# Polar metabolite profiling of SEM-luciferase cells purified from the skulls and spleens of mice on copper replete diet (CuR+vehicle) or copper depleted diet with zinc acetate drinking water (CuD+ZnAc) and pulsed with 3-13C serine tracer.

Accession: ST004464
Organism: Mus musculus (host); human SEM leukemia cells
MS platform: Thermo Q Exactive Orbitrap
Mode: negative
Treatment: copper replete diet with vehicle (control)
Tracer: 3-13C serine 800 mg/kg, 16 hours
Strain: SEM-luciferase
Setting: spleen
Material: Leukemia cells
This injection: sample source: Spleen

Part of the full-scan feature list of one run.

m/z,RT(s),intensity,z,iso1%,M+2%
133.052,73,8.6e5,-,-,-
175.063,73,8.6e5,-,-,-
131.036,73,8.5e5,-,-,-
118.041,73,8.0e5,-,-,-
210.079,73,7.3e5,-,-,-
120.057,73,6.9e5,-,-,-
177.079,73,6.8e5,-,-,-
185.083,73,6.5e5,-,-,-
187.063,73,6.5e5,-,-,-
189.078,73,6.3e5,-,-,-
136.052,73,5.7e5,-,-,-
162.068,73,5.7e5,-,-,-
201.078,73,5.6e5,-,-,-
122.036,73,5.2e5,-,-,-
105.046,73,4.8e5,-,-,-
150.068,73,4.6e5,-,-,-
213.079,73,4.0e5,-,-,-
173.047,73,3.6e5,-,-,-
197.083,73,3.4e5,-,-,-
121.041,73,3.3e5,-,-,-
203.094,73,3.0e5,-,-,-
123.057,73,2.9e5,-,-,-
161.047,73,2.9e5,-,-,-
119.025,73,2.9e5,-,-,-
199.062,73,2.9e5,-,-,-
135.057,73,2.7e5,-,-,-
353.217,73,2.7e5,-,-,-
222.079,73,2.7e5,-,-,-
215.094,73,2.5e5,-,-,-
116.026,73,2.3e5,-,-,-
337.185,73,2.3e5,-,-,-
309.154,73,2.1e5,-,-,-
328.185,73,2.0e5,-,-,-
266.152,73,1.9e5,-,-,-
295.138,73,1.8e5,-,-,-
199.098,73,1.6e5,-,-,-
138.068,73,1.6e5,-,-,-
108.021,73,1.6e5,-,-,-
270.216,73,1.5e5,-,-,-
241.073,73,1.5e5,-,-,-
211.098,73,1.5e5,-,-,-
224.057,73,1.5e5,-,-,-
342.200,73,1.3e5,-,-,-
134.073,73,1.3e5,-,-,-
207.139,73,1.2e5,-,-,-
409.168,73,1.1e5,-,-,-
137.941,75,1.5e6,-,-,-
184.968,75,3.1e5,-,-,-
182.932,75,2.2e5,-,-,-
82.030,75,1.3e5,-,-,-
80.012,78,7.9e5,-,-,-
228.932,78,7.4e5,-,-,-
217.043,78,1.2e5,-,-,-
178.934,79,2.1e5,-,-,-
206.950,81,1.5e5,-,-,-
125.901,82,2.1e5,-,-,-
167.005,83,1.7e6,-,-,-
166.958,83,4.9e5,-,-,-
132.057,89,2.8e6,-,-,-
107.036,89,1.8e6,-,-,-
145.052,89,1.5e6,-,-,-
159.068,89,1.4e6,-,-,-
171.068,89,1.3e6,-,-,-
148.052,89,1.3e6,-,-,-
163.063,89,1.1e6,-,-,-
173.083,89,1.1e6,-,-,-
121.052,89,9.1e5,-,-,-
175.063,89,8.8e5,-,-,-
136.052,89,8.5e5,-,-,-
198.079,89,8.4e5,-,-,-
134.036,89,7.7e5,-,-,-
202.074,89,6.8e5,-,-,-
131.036,89,6.7e5,-,-,-
147.068,89,6.6e5,-,-,-
189.078,89,6.5e5,-,-,-
133.052,89,6.2e5,-,-,-
130.041,89,6.1e5,-,-,-
200.095,89,5.8e5,-,-,-
177.079,89,5.8e5,-,-,-
186.079,89,5.7e5,-,-,-
187.063,89,5.7e5,-,-,-
120.057,89,5.7e5,-,-,-
122.036,89,5.2e5,-,-,-
150.068,89,5.1e5,-,-,-
185.083,89,5.0e5,-,-,-
118.041,89,4.8e5,-,-,-
201.078,89,4.4e5,-,-,-
144.057,89,4.3e5,-,-,-
162.068,89,4.2e5,-,-,-
184.063,89,4.0e5,-,-,-
124.052,89,3.4e5,-,-,-
108.021,89,3.3e5,-,-,-
183.068,89,3.1e5,-,-,-
107.025,89,2.9e5,-,-,-
173.047,89,2.9e5,-,-,-
82.041,89,2.7e5,-,-,-
203.094,89,2.7e5,-,-,-
161.047,89,2.5e5,-,-,-
92.026,89,2.4e5,-,-,-
110.036,89,2.3e5,-,-,-
97.041,89,1.9e5,-,-,-
197.083,89,1.9e5,-,-,-
152.047,89,1.6e5,-,-,-
226.109,89,1.5e5,-,-,-
183.000,89,1.4e5,-,-,-
128.036,90,2.9e6,-,-,-
162.960,90,1.3e6,-,-,-
188.940,90,6.0e5,-,-,-
138.942,90,3.3e5,-,-,-
111.057,90,1.2e5,-,-,-
122.968,92,1.3e6,-,-,-
204.914,92,5.5e5,-,-,-
140.978,92,3.9e5,-,-,-
244.906,92,3.6e5,-,-,-
232.925,92,2.3e5,-,-,-
157.052,92,2.1e5,-,-,-
125.900,92,2.0e5,-,-,-
134.973,92,1.6e5,-,-,-
171.961,93,1.4e5,-,-,-
145.984,95,1.7e5,-,-,-
819.523,99,4.6e5,1,51,-
226.997,99,3.1e5,-,-,-
809.522,99,2.9e5,-,-,-
295.886,99,2.0e5,-,-,-
174.017,99,1.6e5,-,-,-
228.994,99,1.1e5,-,-,-
747.523,100,3.4e6,1,49,-
810.535,100,2.7e6,1,54,-
834.534,100,2.6e6,1,57,-
789.556,100,1.4e6,-,-,-
773.540,100,1.4e6,-,-,-
769.509,100,8.3e5,1,40,-
775.555,100,7.8e5,1,53,-
461.250,100,6.8e5,2,48,-
838.567,100,5.7e5,-,-,-
907.537,100,5.6e5,1,41,-
462.258,100,4.7e5,2,48,-
817.508,100,4.3e5,1,42,-
860.544,100,4.2e5,-,-,-
795.523,100,4.2e5,1,63,-
98.398,100,3.7e5,-,-,-
865.509,100,3.2e5,1,80,-
793.509,100,2.8e5,1,53,-
416.762,100,2.6e5,-,-,-
821.538,100,2.5e5,-,-,-
867.523,100,2.2e5,-,-,-
881.525,100,2.2e5,-,-,-
856.518,100,1.9e5,-,-,-
214.145,100,1.5e5,-,-,-
771.524,101,6.9e5,1,70,-
760.520,101,6.5e5,-,-,-
832.517,101,3.8e5,-,-,-
404.762,101,3.7e5,2,72,-
534.304,101,2.8e5,-,-,-
465.306,102,2.3e6,1,29,-
883.540,102,1.8e6,1,55,-
473.284,102,1.0e6,-,-,-
797.539,102,9.5e5,1,52,-
808.518,102,4.1e5,-,-,-
394.272,102,2.4e5,-,-,-
786.536,103,3.1e6,1,57,-
788.552,103,2.8e6,-,-,-
861.556,103,1.6e6,1,51,-
484.307,103,1.0e6,-,-,-
740.527,103,9.4e5,1,61,-
859.540,103,8.7e5,-,-,-
857.525,103,8.6e5,1,62,-
774.544,103,8.4e5,-,-,-
762.514,103,6.0e5,1,36,-
749.534,103,6.0e5,-,-,-
746.515,103,5.2e5,-,-,-
745.507,103,5.0e5,-,-,-
833.523,103,4.9e5,-,-,-
392.762,103,4.6e5,2,61,-
784.518,103,4.2e5,-,-,-
839.571,103,3.7e5,-,-,-
627.503,103,3.4e5,-,-,-
945.361,103,3.4e5,-,-,-
782.503,103,3.1e5,-,-,-
321.211,103,3.1e5,-,-,-
626.274,103,2.7e5,-,-,-
806.502,103,2.6e5,-,-,-
434.310,103,2.2e5,-,-,-
758.503,103,1.7e5,-,-,-
337.206,103,1.5e5,-,-,-
766.546,104,2.2e6,1,55,-
870.593,104,2.1e6,1,63,24
265.149,104,1.7e6,1,24,-
654.306,104,1.6e6,1,35,-
764.529,104,1.1e6,1,58,-
328.287,104,7.9e5,-,-,-
738.512,104,7.2e5,1,61,-
268.984,104,6.8e5,-,-,-
790.551,104,5.8e5,-,-,-
486.996,104,5.3e5,-,-,-
791.549,104,4.8e5,-,-,-
311.296,104,4.6e5,-,-,-
270.135,104,3.8e5,-,-,-
313.239,104,3.7e5,-,-,-
307.265,104,3.5e5,-,-,-
